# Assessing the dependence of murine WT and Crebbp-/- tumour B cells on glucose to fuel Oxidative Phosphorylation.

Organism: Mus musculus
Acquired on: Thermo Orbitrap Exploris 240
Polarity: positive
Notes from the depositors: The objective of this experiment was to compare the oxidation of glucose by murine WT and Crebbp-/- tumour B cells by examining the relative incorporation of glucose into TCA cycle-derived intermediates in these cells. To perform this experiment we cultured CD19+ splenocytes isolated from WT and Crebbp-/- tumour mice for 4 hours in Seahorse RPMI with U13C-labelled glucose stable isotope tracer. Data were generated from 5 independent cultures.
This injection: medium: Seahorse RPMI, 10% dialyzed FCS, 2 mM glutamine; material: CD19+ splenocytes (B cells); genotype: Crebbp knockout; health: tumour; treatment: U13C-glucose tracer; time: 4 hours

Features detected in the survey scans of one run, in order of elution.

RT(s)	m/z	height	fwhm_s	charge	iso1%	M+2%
564	194.085	5.8e5	14	-	-	-
564	74.096	3.4e5	15	-	-	-
564	528.839	2.3e5	33	-	-	-
564	634.797	6.9e4	22	-	-	-
565	460.825	1.3e5	25	-	-	-
565	631.150	1.0e5	8	1	33	-
565	640.180	6.2e4	7	-	-	-
565	554.818	5.4e4	26	-	-	-
566	414.884	4.1e5	35	1	15	14
568	676.753	9.0e4	24	-	-	-
568	194.085	6.1e5	6	-	-	-
568	430.862	4.0e5	36	-	-	-
568	649.930	9.6e4	15	-	-	-
569	170.129	2.1e5	11	-	-	-
569	332.885	1.0e5	48	-	-	-
569	648.798	6.5e4	25	-	-	-
570	436.866	1.0e5	31	-	-	-
571	358.876	2.7e5	29	-	-	-
571	373.912	1.3e5	54	-	-	-
571	536.819	8.6e4	26	-	-	-
571	396.861	7.1e4	28	-	-	-
571	456.841	5.6e4	39	-	-	-
572	550.821	7.1e4	30	-	-	-
573	338.902	6.9e4	31	-	-	-
574	228.123	1.0e5	206	-	-	-
574	594.123	7.4e4	8	-	-	-
574	100.074	5.1e4	52	-	-	-
575	95.061	7.5e5	11	-	-	-
575	194.085	7.5e5	5	-	-	-
575	590.109	5.9e5	8	1	15	19
575	595.126	4.7e5	8	1	13	12
575	405.010	3.2e5	15	1	16	-
575	595.065	1.4e5	8	-	-	-
575	600.081	1.4e5	8	-	-	-
575	676.077	7.7e4	8	-	-	-
575	589.106	7.1e4	9	-	-	-
576	410.026	2.3e5	14	1	16	-
576	671.060	1.1e5	8	-	-	-
576	587.099	9.1e4	8	-	-	-
576	570.795	9.0e4	27	-	-	-
576	639.125	7.3e4	38	-	-	-
576	569.964	5.4e4	34	-	-	-
577	452.844	9.6e4	55	-	-	-
578	291.130	1.4e5	7	-	-	-
578	357.934	1.4e5	31	-	-	-
580	194.085	7.0e5	4	-	-	-
580	380.858	1.2e5	54	-	-	-
580	240.925	1.1e5	60	-	-	-
580	478.835	8.6e4	42	-	-	-
580	132.102	6.4e4	82	-	-	-
581	95.061	8.1e5	16	-	-	-
581	527.995	7.8e4	22	-	-	-
582	184.073	1.2e6	12	-	-	-
582	502.987	6.2e4	15	-	-	-
583	422.036	3.8e5	11	1	12	10
583	426.992	1.0e5	11	-	-	-
583	432.008	9.7e4	11	-	-	-
583	386.047	8.0e4	7	-	-	-
584	364.065	4.5e5	9	1	11	-
584	427.053	3.1e5	12	1	11	8
584	369.082	1.4e5	8	1	23	-
584	427.095	5.2e4	9	-	-	-
585	258.663	7.2e4	17	-	-	-
585	172.097	5.2e4	136	-	-	-
586	212.099	8.6e5	5	-	-	-
587	605.980	9.4e4	15	-	-	-
588	215.094	1.9e5	20	-	-	-
588	212.053	6.5e4	10	-	-	-
588	577.019	6.0e4	12	-	-	-
588	610.997	5.4e4	18	-	-	-
589	513.020	1.2e6	19	1	28	14
589	724.108	5.2e4	20	-	-	-
590	242.642	9.7e5	9	2	22	-
590	529.973	2.2e5	23	1	26	-
590	725.926	1.5e5	22	1	25	-
590	534.989	1.3e5	22	1	38	-
590	632.966	8.2e4	19	1	45	-
590	730.943	7.3e4	17	-	-	-
590	612.181	6.4e4	24	-	-	-
590	525.030	5.8e4	17	-	-	-
591	529.985	3.5e5	22	-	-	-
591	570.999	1.8e5	24	1	25	-
591	627.949	1.4e5	24	-	-	-
591	512.017	1.3e5	19	-	-	-
591	719.091	9.1e4	25	1	31	-
591	741.904	8.7e4	14	-	-	-
591	706.369	8.2e4	13	-	-	-
591	564.175	5.4e4	49	-	-	-
591	516.030	5.1e4	19	-	-	-
592	194.085	9.6e5	15	-	-	-
592	535.002	1.7e5	20	1	32	-
592	366.211	5.9e4	46	-	-	-
593	744.083	8.7e4	11	1	29	-
593	212.113	5.6e4	21	-	-	-
593	184.073	9.6e5	7	-	-	-
593	400.244	7.5e5	343	-	-	-
593	618.199	1.1e5	6	-	-	-
593	618.324	1.0e5	8	-	-	-
593	212.138	7.2e4	10	-	-	-
594	212.090	4.3e5	7	-	-	-
594	618.074	1.2e5	23	-	-	-
594	576.016	1.0e5	24	-	-	-
594	388.197	7.7e4	177	-	-	-
595	705.940	7.8e4	21	-	-	-
596	95.061	8.6e5	5	-	-	-
596	198.622	9.6e4	46	-	-	-
596	288.144	5.5e4	118	-	-	-
597	118.086	6.6e5	5	-	-	-
597	617.949	1.5e5	18	-	-	-
597	199.128	1.1e5	41	-	-	-
597	137.065	6.6e4	33	-	-	-
598	275.935	1.7e5	110	-	-	-
598	113.071	1.2e5	408	-	-	-
598	559.158	1.0e5	48	-	-	-
599	198.120	3.0e5	65	-	-	-
600	194.085	1.1e6	7	-	-	-
600	95.061	9.3e5	36	-	-	-
600	118.086	6.9e5	44	-	-	-
600	136.062	5.4e5	46	-	-	-
600	247.094	2.8e5	55	-	-	-
600	172.133	1.2e5	375	-	-	-
600	252.111	1.2e5	57	-	-	-
600	212.052	7.4e4	15	-	-	-
602	705.796	6.9e4	13	-	-	-
603	706.226	9.7e4	13	-	-	-
603	617.698	7.8e4	7	-	-	-
604	404.026	3.7e5	13	1	10	-
604	409.042	1.1e5	10	-	-	-
604	354.867	9.1e4	33	-	-	-
604	426.007	8.8e4	11	-	-	-
604	706.513	6.5e4	11	-	-	-
604	297.242	6.0e4	73	-	-	-
605	706.083	1.0e5	18	-	-	-
605	193.133	9.4e4	135	-	-	-
606	291.082	1.2e5	7	-	-	-
606	617.823	1.1e5	21	-	-	-
606	109.076	5.8e4	118	-	-	-
607	212.089	3.8e5	38	-	-	-
607	332.054	1.1e5	128	-	-	-
607	262.051	6.1e4	60	-	-	-
608	397.165	7.2e4	14	-	-	-
608	238.038	6.0e4	8	-	-	-
608	316.961	5.7e4	100	-	-	-
610	194.085	8.8e5	43	-	-	-
610	618.199	1.3e5	7	-	-	-
610	187.155	9.8e4	15	-	-	-
610	300.984	6.9e4	94	-	-	-
610	206.139	5.5e4	23	-	-	-
612	613.160	1.6e5	9	1	29	-
612	746.098	5.1e4	7	-	-	-
613	452.013	7.1e4	52	-	-	-
613	444.032	5.4e4	8	-	-	-
614	259.957	6.4e4	100	-	-	-
615	206.117	1.1e5	55	-	-	-
616	240.142	9.8e4	339	-	-	-
617	212.088	3.0e5	10	-	-	-
621	249.072	5.6e4	7	-	-	-
622	278.910	7.0e4	11	-	-	-
622	218.975	6.4e4	8	-	-	-
622	452.003	6.1e4	18	-	-	-
622	373.902	5.3e4	12	-	-	-
622	262.888	5.2e4	7	-	-	-
623	142.939	1.2e5	9	-	-	-
623	354.027	8.0e4	10	-	-	-
623	275.925	5.7e4	8	-	-	-
623	212.139	5.1e4	24	-	-	-
625	212.088	3.1e5	20	-	-	-
626	297.160	8.1e4	157	-	-	-
627	212.090	2.9e5	8	-	-	-
629	383.218	7.0e5	340	1	22	-
629	228.196	5.0e5	491	-	-	-
629	276.196	3.9e5	392	-	-	-
629	710.365	3.8e5	50	-	-	-
629	365.207	2.9e5	338	-	-	-
629	709.648	2.7e5	30	-	-	-
630	710.078	7.2e5	40	-	-	-
630	828.090	3.6e5	44	-	-	-
630	621.570	3.0e5	27	-	-	-
630	621.194	2.7e5	28	-	-	-
631	621.444	3.6e5	33	-	-	-
632	502.003	1.7e5	29	-	-	-
632	511.975	5.8e4	24	-	-	-
633	203.150	6.6e5	10	1	9	-
633	466.014	1.0e5	15	-	-	-
633	506.958	7.9e4	22	-	-	-
633	379.916	5.5e4	42	-	-	-
634	710.221	5.7e5	50	-	-	-
634	444.032	4.3e5	16	1	13	7
634	423.183	3.6e5	234	1	18	-
634	315.026	6.1e4	6	-	-	-
635	709.792	5.7e5	48	-	-	-
635	827.923	3.5e5	47	3	117	-
635	449.049	1.7e5	18	-	-	-
635	484.976	1.0e5	21	-	-	-
635	489.992	8.2e4	21	-	-	-
636	710.508	2.3e5	28	-	-	-
636	827.755	1.4e5	20	-	-	-
636	486.281	8.2e4	77	-	-	-
636	185.112	7.7e4	41	-	-	-
637	507.019	1.6e5	26	-	-	-
639	709.935	7.3e5	50	-	-	-
639	212.100	5.7e5	10	-	-	-
639	621.319	3.6e5	34	-	-	-
639	710.651	1.6e5	25	-	-	-
639	100.077	1.2e5	6	-	-	-
639	621.946	9.4e4	11	-	-	-
639	281.939	6.3e4	90	-	-	-
640	338.342	5.8e4	209	-	-	-
641	98.071	2.6e5	5	-	-	-
641	828.591	2.2e5	17	-	-	-
641	103.087	1.1e5	4	-	-	-
641	85.076	9.8e4	5	-	-	-
641	828.925	9.7e4	5	-	-	-
641	410.032	9.4e4	94	-	-	-
641	315.301	5.5e4	68	-	-	-
642	621.695	1.6e5	30	-	-	-
642	262.907	1.3e5	80	-	-	-
642	779.793	5.8e4	10	-	-	-
643	828.424	3.2e5	27	-	-	-
643	621.068	1.2e5	18	-	-	-
644	621.820	1.3e5	9	-	-	-
644	212.139	6.3e4	16	-	-	-
644	715.061	5.5e4	10	-	-	-
645	218.984	2.6e5	224	-	-	-
646	164.128	1.1e5	12	-	-	-
646	714.476	8.2e4	8	3	141	-
646	100.078	5.3e4	14	-	-	-
647	118.086	6.4e5	6	-	-	-
647	828.758	1.2e5	15	-	-	-
647	779.429	1.0e5	10	-	-	-
648	175.133	5.5e4	79	-	-	-
649	710.938	6.0e4	13	-	-	-
650	714.894	1.1e5	12	-	-	-
653	779.702	9.2e4	4	-	-	-
654	779.519	1.3e5	5	-	-	-
654	214.647	7.1e4	11	-	-	-
655	105.074	1.6e5	186	-	-	-
656	95.061	8.8e5	26	-	-	-
656	142.948	2.0e5	195	-	-	-
656	779.611	1.0e5	9	-	-	-
656	779.793	6.5e4	10	-	-	-
657	194.085	7.4e5	4	-	-	-
657	118.086	6.6e5	14	-	-	-
657	212.088	3.0e5	26	-	-	-
657	710.794	8.8e4	13	-	-	-
659	483.992	7.2e4	42	-	-	-
659	714.476	6.6e4	22	-	-	-
660	714.727	1.4e5	10	-	-	-
660	203.007	2.3e5	214	-	-	-
661	369.250	1.0e5	12	-	-	-
661	779.337	9.6e4	7	-	-	-
661	452.013	8.4e4	63	-	-	-
661	300.892	7.6e4	113	-	-	-
661	185.128	6.1e4	13	-	-	-
663	714.643	1.3e5	8	-	-	-
663	779.428	7.6e4	18	-	-	-
664	179.128	1.0e5	13	-	-	-
664	714.977	7.3e4	34	-	-	-
665	194.085	8.0e5	13	-	-	-
665	212.089	3.2e5	32	-	-	-
666	357.250	2.2e5	13	1	23	-
666	714.894	1.1e5	11	-	-	-
668	215.094	1.5e5	37	-	-	-
668	177.958	9.5e4	208	-	-	-
668	92.071	8.6e4	311	-	-	-
670	354.036	1.7e5	143	-	-	-
670	202.647	5.2e4	8	-	-	-
671	212.101	4.8e5	56	-	-	-
671	828.758	9.7e4	8	-	-	-
671	714.559	9.7e4	15	2	59	-
671	297.917	7.4e4	96	-	-	-
671	609.105	5.4e4	7	-	-	-
672	779.519	8.2e4	11	-	-	-
672	604.089	6.5e4	8	-	-	-
673	714.727	1.4e5	8	-	-	-
673	243.158	5.7e4	13	-	-	-
674	828.925	7.4e4	8	-	-	-
675	212.089	3.0e5	33	-	-	-
676	112.087	1.2e6	4	-	-	-
679	133.097	2.9e5	14	-	-	-
680	95.061	8.5e5	7	-	-	-
680	715.145	5.5e4	4	-	-	-
681	116.071	1.6e5	19	-	-	-
684	118.086	6.4e5	9	-	-	-
685	382.201	1.6e5	118	-	-	-
685	198.905	7.0e4	143	-	-	-
686	315.159	2.9e5	128	-	-	-
687	194.085	7.7e5	11	-	-	-
688	95.061	8.2e5	6	-	-	-
690	223.955	6.6e4	159	-	-	-
693	95.061	8.1e5	4	-	-	-
693	212.099	6.8e5	4	-	-	-
693	202.166	2.3e5	16	1	10	-
693	354.023	5.7e4	92	-	-	-
694	523.998	8.2e4	48	-	-	-
697	212.088	3.1e5	35	-	-	-
701	118.086	6.3e5	17	-	-	-
702	194.085	7.4e5	8	-	-	-
702	714.810	6.6e4	4	-	-	-
703	194.118	1.2e6	4	-	-	-
705	95.061	1.0e6	19	-	-	-
705	118.086	7.3e5	17	-	-	-
705	215.094	1.5e5	19	-	-	-
705	195.088	8.6e4	322	-	-	-
705	255.098	8.5e4	15	-	-	-
705	175.133	5.5e4	45	-	-	-
707	217.950	1.4e5	230	-	-	-
712	261.121	9.8e4	99	-	-	-
715	246.181	4.7e5	11	1	13	-
715	621.068	6.6e4	16	-	-	-
716	112.087	1.1e6	4	-	-	-
717	220.925	8.7e4	184	-	-	-
717	277.199	7.9e4	345	-	-	-
718	194.085	7.5e5	13	-	-	-
719	332.041	5.9e4	107	-	-	-
720	212.098	5.5e5	7	-	-	-
720	215.094	1.4e5	24	-	-	-
722	100.078	5.1e4	12	-	-	-
725	212.089	3.0e5	45	-	-	-
725	212.089	2.7e5	50	-	-	-
725	176.924	6.5e4	85	-	-	-
727	95.061	9.2e5	14	-	-	-
727	118.086	6.9e5	23	-	-	-
728	194.085	8.1e5	8	-	-	-
728	124.041	5.3e4	62	-	-	-
729	100.077	1.3e5	7	-	-	-
729	212.105	1.0e5	42	-	-	-
730	147.113	3.9e5	11	1	7	-
730	130.086	9.5e4	15	-	-	-
731	358.201	2.0e5	13	1	19	-
734	250.051	5.0e5	78	-	-	-
735	193.095	8.5e4	20	-	-	-
735	84.081	5.4e4	16	-	-	-
737	95.061	8.8e5	8	-	-	-
737	343.165	5.1e4	31	-	-	-
739	238.643	9.3e4	25	-	-	-
740	123.040	3.4e5	133	-	-	-
743	100.077	1.3e5	6	-	-	-
744	215.094	1.3e5	11	-	-	-
744	709.649	8.1e4	9	-	-	-
745	125.038	6.4e4	233	-	-	-
746	118.086	6.5e5	9	-	-	-
748	212.089	2.8e5	8	-	-	-
749	194.118	1.2e6	6	-	-	-
750	194.085	8.1e5	24	-	-	-
750	275.091	1.3e5	194	-	-	-
751	176.116	5.4e5	5	-	-	-
752	212.100	4.8e5	12	-	-	-
752	827.923	8.6e4	21	-	-	-
752	295.078	8.3e4	12	-	-	-
753	116.071	1.7e5	16	-	-	-
753	597.295	1.2e5	14	-	-	-
753	254.092	1.0e5	11	-	-	-
753	238.115	8.0e4	13	-	-	-
754	176.116	5.9e5	9	-	-	-
754	197.101	3.5e5	11	1	10	-
754	175.114	3.1e5	13	-	-	-
754	127.098	2.0e5	10	-	-	-
754	158.092	1.8e5	13	-	-	-
754	219.083	8.6e4	12	-	-	-
754	368.196	6.9e4	11	-	-	-
754	175.152	5.9e4	10	-	-	-
755	130.098	3.2e5	13	-	-	-
755	175.124	3.1e5	11	-	-	-
755	175.127	7.6e4	11	-	-	-
755	175.088	5.9e4	15	-	-	-
755	157.108	5.4e4	15	-	-	-
755	621.068	5.4e4	7	-	-	-
756	158.096	1.1e5	184	-	-	-
756	252.163	6.6e4	13	-	-	-
756	174.087	6.5e4	13	-	-	-
757	95.061	9.3e5	35	-	-	-
757	175.115	2.6e5	12	-	-	-
757	709.648	6.8e4	14	-	-	-
758	175.133	5.9e4	24	-	-	-
758	177.119	5.3e4	15	-	-	-
759	175.124	2.4e5	10	-	-	-
759	828.257	9.5e4	7	-	-	-
759	175.126	9.4e4	14	-	-	-
762	710.365	1.4e5	13	-	-	-
765	621.194	9.5e4	8	-	-	-
766	164.067	5.5e4	210	-	-	-
767	176.122	5.3e5	8	-	-	-
767	828.591	5.3e4	29	-	-	-
770	212.089	2.2e5	21	-	-	-
771	194.118	1.2e6	7	-	-	-
772	118.086	6.3e5	25	-	-	-
773	212.089	2.8e5	22	-	-	-
774	123.040	3.6e5	8	-	-	-
774	292.142	1.2e5	189	2	20	-
776	370.001	6.9e4	82	-	-	-
776	212.138	5.6e4	44	-	-	-
779	621.444	6.9e4	7	-	-	-
781	194.118	1.2e6	11	-	-	-
784	194.085	8.3e5	10	-	-	-
785	95.061	8.5e5	11	-	-	-
786	621.194	5.7e4	8	-	-	-
787	291.640	4.2e5	336	-	-	-
788	123.040	3.3e5	19	1	7	-
788	175.133	5.2e4	58	-	-	-
